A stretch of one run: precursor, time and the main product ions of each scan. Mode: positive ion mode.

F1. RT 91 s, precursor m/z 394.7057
mz,intensity
144.9583,13
151.0192,12
154.0988,14
167.1201,12
171.1183,13
174.9445,12
174.9884,13
181.0033,14
181.0968,12
197.1306,26
198.8949,13
200.0470,13
200.1100,15
214.9586,13
221.9998,15
241.1254,100
242.1286,20
243.1407,15
258.1559,26
258.1947,12
263.1458,12
269.1209,28
286.1504,57
311.1794,13
314.3799,14
360.7401,13
371.2396,36
371.2721,33

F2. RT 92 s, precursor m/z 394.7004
mz,intensity
154.0858,25
155.0976,20
175.1172,25
181.1002,24
197.1298,74
197.1588,20
198.1164,24
201.1201,22
227.1011,21
241.0818,53
241.1219,32
243.1331,100
250.9392,21
258.1519,24
261.1527,21
269.1207,39
269.3360,19
281.8748,22
283.9068,27
286.1521,69
287.1492,23
329.1904,19
371.2344,62
372.2428,57
376.7331,20
381.2237,23
382.2120,38
385.1691,22

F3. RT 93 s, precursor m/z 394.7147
mz,intensity
154.0882,32
157.1138,14
181.1011,13
182.0936,20
197.1265,71
199.1109,16
215.1400,24
225.1227,15
227.0994,39
241.0756,30
241.1274,48
243.1334,59
244.1394,22
246.8952,13
269.1293,14
283.8698,12
286.1530,56
287.1631,24
297.9345,12
311.1710,20
329.1674,16
354.2146,17
355.2134,13
371.2426,100
372.2539,13
373.2506,15
382.1993,13
383.2210,15

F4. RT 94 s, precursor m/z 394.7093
mz,intensity
153.1281,13
154.1019,14
157.1072,23
164.1309,12
181.0999,15
197.1280,97
198.1310,13
198.9053,12
199.1071,12
227.1042,25
231.1022,16
241.1258,38
243.1333,65
244.1442,20
258.1642,32
267.0738,12
269.1227,23
286.1448,100
286.1734,34
287.1418,14
308.1636,12
311.0627,15
312.1911,13
333.1909,12
340.1755,14
347.9323,13
371.2388,68
381.2585,17

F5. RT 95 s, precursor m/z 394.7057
mz,intensity
154.0850,18
157.1053,25
177.1235,15
181.0959,15
197.1254,66
199.1131,17
222.0775,15
225.1220,13
227.1014,20
241.1297,100
243.1297,68
243.1743,18
244.1299,17
257.9422,13
258.1502,20
269.1221,20
286.1573,41
287.1472,18
296.9700,14
308.1632,37
309.1491,14
329.1089,13
342.8712,14
354.2104,32
361.2088,18
371.2515,89
372.2350,50
381.2209,22

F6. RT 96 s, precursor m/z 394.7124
mz,intensity
154.1069,9
157.1085,12
179.0985,11
181.0961,16
197.1267,52
199.1187,9
215.1553,13
217.1302,9
224.0165,12
228.1364,10
241.0752,16
241.1253,34
242.1851,9
243.1290,57
244.1295,17
258.1584,19
269.1209,24
286.1548,100
287.1631,15
288.1588,10
329.0685,12
333.3889,12
341.1700,9
343.1861,9
371.2372,88
372.2678,11
381.2602,14
382.2036,12

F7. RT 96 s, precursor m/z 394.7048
mz,intensity
157.1071,20
167.0925,17
175.9026,17
181.0946,21
185.1756,18
197.1252,40
199.1107,41
227.1087,16
234.8840,14
241.0959,15
241.1288,56
243.1348,100
244.1381,24
256.1403,14
258.1547,22
259.1619,19
269.1239,34
283.0875,17
285.1728,13
286.1530,81
287.1827,23
340.3947,14
353.2302,16
356.8981,20
371.2426,60
372.2405,31
381.2496,15
382.2106,21

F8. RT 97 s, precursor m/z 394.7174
mz,intensity
157.1109,36
178.0992,17
182.9357,14
197.1291,76
199.1164,17
206.1051,13
213.0932,14
223.0961,14
228.1006,16
241.0765,21
241.1284,95
243.1366,77
244.1322,17
258.1523,39
261.1322,13
269.1249,31
270.1298,19
271.1731,16
286.1514,83
287.1516,18
291.0617,13
298.9428,17
354.1605,14
354.2372,25
357.2275,15
371.2366,100
372.2329,19
381.2257,16

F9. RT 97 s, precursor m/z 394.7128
mz,intensity
154.0869,12
182.0804,10
195.0772,10
197.1277,47
199.1109,11
215.1419,9
225.1278,11
241.0855,20
241.1283,22
241.1386,23
242.1239,10
243.1350,93
244.1326,20
252.8635,12
258.1584,44
269.1202,30
282.8498,10
285.1745,11
286.1489,100
286.1917,21
287.1553,18
308.1657,10
355.2556,10
371.2365,70
372.2454,19
381.2219,19
382.1963,12
382.2427,10

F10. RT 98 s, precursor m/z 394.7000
mz,intensity
153.1049,12
154.0893,11
170.8787,15
177.1261,14
193.1317,13
197.1286,92
198.1294,23
199.1103,18
199.1461,12
203.1309,12
206.0926,13
227.0965,16
241.1252,17
243.1367,78
244.1270,12
250.9262,11
251.9900,11
258.1548,26
269.1238,24
275.1546,12
286.1506,100
302.0891,12
329.1723,12
341.1789,12
354.1642,21
371.2370,58
372.2349,19
381.2339,14

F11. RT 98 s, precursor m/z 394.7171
mz,intensity
157.1082,9
172.8733,9
178.1202,9
184.9495,11
197.1304,29
199.1128,33
207.1137,9
209.1317,8
215.1369,17
225.1272,13
226.1293,10
227.0949,28
240.1766,9
241.0898,10
241.1300,86
242.1334,43
243.1336,28
244.1396,13
258.1597,47
259.1569,10
269.1230,37
269.1574,12
281.0621,9
286.1490,100
353.2480,10
371.2381,72
372.2477,11
381.2483,14

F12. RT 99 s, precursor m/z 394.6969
mz,intensity
154.0853,6
157.1154,17
197.1310,14
198.1262,6
199.1083,25
215.1451,9
216.1468,7
224.1047,8
225.1264,14
226.1143,9
227.1012,22
228.1049,8
232.9738,5
241.1315,100
242.1332,14
243.1344,26
244.1312,9
250.2087,5
252.0910,8
258.1526,36
259.1646,9
269.1249,40
286.1503,54
287.1625,9
354.2109,17
371.2366,40
372.2565,14
382.2244,8

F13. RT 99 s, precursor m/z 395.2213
mz,intensity
154.0935,13
157.1080,16
181.0952,10
197.1279,12
199.1107,14
209.9646,7
215.1434,23
225.1239,8
226.1166,11
226.1534,6
227.0988,19
241.1285,100
242.1303,19
243.1296,15
258.1560,47
269.1292,29
270.1200,8
286.1511,62
287.1564,19
353.2350,6
354.2090,11
355.2196,8
371.2370,68
371.3271,7
372.2365,16
381.2323,7
382.2005,8
383.2151,7

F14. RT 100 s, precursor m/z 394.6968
mz,intensity
154.0851,8
157.1112,22
174.1426,13
181.0920,9
197.1314,31
198.1307,8
199.1083,24
209.0933,9
226.1158,15
227.1072,28
227.1472,9
240.9804,9
241.1284,87
242.1319,18
243.1387,19
258.1573,32
259.1564,7
269.1343,32
270.1438,9
286.1517,100
286.1899,24
287.1721,9
307.9335,7
354.2169,24
355.1766,8
355.2157,11
371.2391,66
372.2423,7

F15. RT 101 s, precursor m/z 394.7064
mz,intensity
154.0855,12
157.1172,17
197.1266,37
198.1227,14
199.1134,39
200.8887,12
207.9227,12
209.0300,15
221.1087,14
226.1161,19
227.0974,30
241.1274,67
242.1324,22
243.1402,24
258.1588,49
269.1234,100
284.1771,13
286.1544,79
287.1442,17
293.8893,12
302.0924,12
354.2539,12
354.2739,13
356.2540,12
371.2420,50
372.2479,14
381.2570,13
383.2464,15

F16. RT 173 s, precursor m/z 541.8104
mz,intensity
147.0753,21
216.0937,18
227.1235,12
244.1328,100
245.1369,10
248.0474,8
258.1046,9
268.9474,8
282.1601,13
306.9353,10
326.9211,11
332.7130,10
361.3802,8
371.7308,10
376.9187,10
390.1606,10
400.0844,10
408.9117,9
413.3005,8
426.8510,10
427.8227,8
438.3594,10
441.7196,8
458.2790,9
480.9456,10
509.3273,10
522.9435,11
530.2928,9

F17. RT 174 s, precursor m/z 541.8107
mz,intensity
147.0746,15
157.1711,9
198.1347,13
199.1124,7
213.1276,9
216.0968,9
216.1417,9
216.1661,8
244.1266,100
253.8527,8
275.8457,7
304.7355,7
310.1874,9
362.2343,7
371.0283,7
388.8439,7
393.3643,8
411.6864,7
416.2809,9
417.8755,7
419.1454,8
425.3163,8
426.3809,9
446.9928,7
454.8306,8
468.7920,9
469.2758,7
533.2243,9

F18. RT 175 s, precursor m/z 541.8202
mz,intensity
147.0787,11
162.1013,5
171.0758,5
181.0652,5
198.0808,5
216.1093,9
244.1301,100
245.1333,18
290.7964,6
306.8413,4
372.7755,6
374.1763,6
378.1872,4
392.7751,4
393.2485,5
404.1497,5
420.8221,6
422.4232,5
423.2830,4
427.8491,5
435.7043,5
447.1728,4
460.2695,5
475.0844,4
478.2943,5
528.3165,5
530.2864,7
532.8771,6

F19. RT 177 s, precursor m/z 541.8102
mz,intensity
145.0534,4
147.0782,13
148.0773,6
199.0707,5
201.1288,5
216.0956,12
216.1408,8
244.1301,100
245.1295,12
245.1532,7
246.1342,9
259.8433,7
284.2167,5
303.0839,5
353.9806,4
368.3509,4
400.2991,7
424.7750,5
425.8934,4
431.2178,5
472.6836,4
472.8107,5
480.2643,4
508.7676,7
511.3458,5
517.2197,4
530.3206,7
538.2542,5

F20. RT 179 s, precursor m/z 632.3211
mz,intensity
195.0732,10
197.1280,44
215.1391,100
216.1411,16
225.1223,30
226.1298,9
227.1220,11
231.0977,16
241.0869,32
242.0859,10
243.0776,10
243.1316,76
244.1311,14
259.0898,41
328.9500,9
354.1566,18
355.1680,9
372.1723,36
373.1899,11
390.1859,19
429.3329,10
431.4280,9
439.1961,11
465.9632,11
477.4165,10
513.2708,9
522.5236,10
544.2463,10

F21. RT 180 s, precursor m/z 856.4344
mz,intensity
155.0818,100
156.0878,8
169.0954,8
186.1237,27
187.0765,9
214.1155,10
215.1374,12
247.1282,10
248.1437,9
256.1288,27
284.1264,72
285.1269,8
335.1188,7
369.2173,14
397.2042,29
398.2225,10
418.9793,8
460.9520,7
472.6984,8
496.2943,10
497.2607,9
610.3069,15
611.3083,10
625.3205,7
643.3331,56
644.3435,23
709.3766,15
856.4352,50

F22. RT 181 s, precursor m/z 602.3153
mz,intensity
152.1019,15
155.0550,14
200.1382,28
204.0728,14
216.0959,18
216.1223,17
217.0981,14
226.0795,40
227.0827,14
228.1307,32
243.1065,21
244.0926,100
245.1024,22
254.0796,24
268.0863,14
282.1439,14
296.8252,12
320.1235,15
324.0748,19
324.1164,17
358.1343,40
359.1449,28
359.1805,17
405.2146,16
407.2196,14
454.0988,13
491.3264,14
512.8552,12

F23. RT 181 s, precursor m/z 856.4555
mz,intensity
155.0843,25
173.0976,9
186.1260,36
214.1169,16
215.1170,13
247.1327,11
284.1244,100
285.1256,11
300.1575,14
363.9955,11
369.2170,21
370.2154,9
379.1153,10
397.2101,58
398.2133,19
468.2959,16
496.2684,46
497.2819,10
576.7382,9
610.3075,13
610.3719,9
643.3265,88
643.3930,32
644.3206,33
644.4221,11
645.3759,14
675.9476,10
720.1340,10

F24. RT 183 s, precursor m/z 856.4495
mz,intensity
155.0823,64
159.0773,9
186.1225,26
197.1310,13
214.1179,17
224.1353,10
256.1358,18
284.1250,96
285.1439,23
311.1935,11
369.2112,32
397.2099,87
398.2309,19
399.2146,12
399.2512,10
485.1377,9
496.2795,45
497.2258,9
498.7012,10
546.3337,12
610.3130,10
610.3649,12
612.3234,9
643.3388,100
644.3179,30
644.3753,17
645.3273,15
709.2511,12

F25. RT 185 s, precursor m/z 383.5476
mz,intensity
186.0836,19
198.1268,20
226.1166,85
231.1283,21
231.1637,18
241.0855,16
258.1003,20
266.1281,15
269.1606,14
299.1587,17
317.1973,33
322.6726,14
330.1577,18
331.1914,55
331.6956,34
338.1326,19
338.6763,25
339.1783,17
339.7041,100
340.2068,32
340.7090,18
355.1558,33
355.1940,15
356.1644,26
372.7171,24
374.6905,17
381.2251,43
381.7224,24

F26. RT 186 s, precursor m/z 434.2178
mz,intensity
147.0788,28
151.0032,13
166.0851,19
198.1222,13
200.8797,14
216.1475,15
226.1137,30
226.1356,28
229.1361,17
244.1289,75
248.1507,15
257.0640,15
263.1380,100
264.1451,16
276.9989,44
289.1607,33
303.1505,15
313.6810,40
345.6795,14
347.6558,17
353.6567,14
355.1633,20
361.2154,14
366.2021,19
371.8272,14
375.2102,23
428.2831,16
434.2163,35

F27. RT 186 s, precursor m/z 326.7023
mz,intensity
147.0790,42
157.1456,11
160.8870,8
164.0743,10
166.9816,10
166.9979,13
169.1331,34
180.9160,16
185.1687,35
190.8835,12
192.9498,9
197.1185,15
198.8770,10
211.1433,16
213.0553,10
213.1550,27
223.0692,11
227.0170,9
227.1015,19
231.0402,11
241.9533,10
244.1290,100
246.8594,24
264.8675,31
274.0984,11
285.2930,12
309.0125,9
310.1286,9

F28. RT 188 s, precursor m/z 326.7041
mz,intensity
147.0792,78
169.1331,54
170.1370,9
181.0925,8
183.1512,12
185.1624,53
190.8760,9
197.1274,26
198.1219,9
200.9955,8
208.8749,9
211.1429,9
213.1593,23
218.8665,9
226.1165,7
227.0995,32
228.1064,19
234.8938,7
236.8864,8
244.1339,100
245.1245,15
246.8626,9
264.8729,15
278.8879,10
282.8769,14
284.8863,8
310.9096,8
311.2365,8

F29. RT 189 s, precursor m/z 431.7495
mz,intensity
166.0828,19
174.9727,20
202.0900,12
215.1492,12
226.1201,76
227.1249,16
242.1775,14
244.1199,18
244.1421,12
248.1560,24
248.1964,16
263.1336,19
264.1310,14
276.9995,24
316.6961,13
324.6829,18
334.6867,14
336.6973,12
339.2035,14
345.0252,12
362.2771,12
366.1949,16
366.2293,12
366.7160,25
375.2202,96
389.1815,100
390.1775,21
411.8776,13

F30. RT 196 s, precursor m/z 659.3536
mz,intensity
148.0601,6
149.0692,5
171.1155,6
181.0979,5
197.0951,6
207.1193,5
209.1236,7
217.1335,18
218.1399,5
227.1082,5
245.1109,100
246.1195,20
264.3127,6
268.1992,6
284.2027,6
315.1748,6
337.6890,6
363.3903,5
392.1735,9
410.7487,6
427.7212,6
447.7724,5
456.3605,5
485.1039,5
490.2180,5
490.2650,6
495.4015,5
582.1722,5

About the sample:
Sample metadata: medium: 10% cheese curd agar; extract: acetonitrile; run type: medium control; method: Bruker compact qTOF, 90% methanol
Study: 20200311 Pseudomonas psychrophila sp JB418 MS2
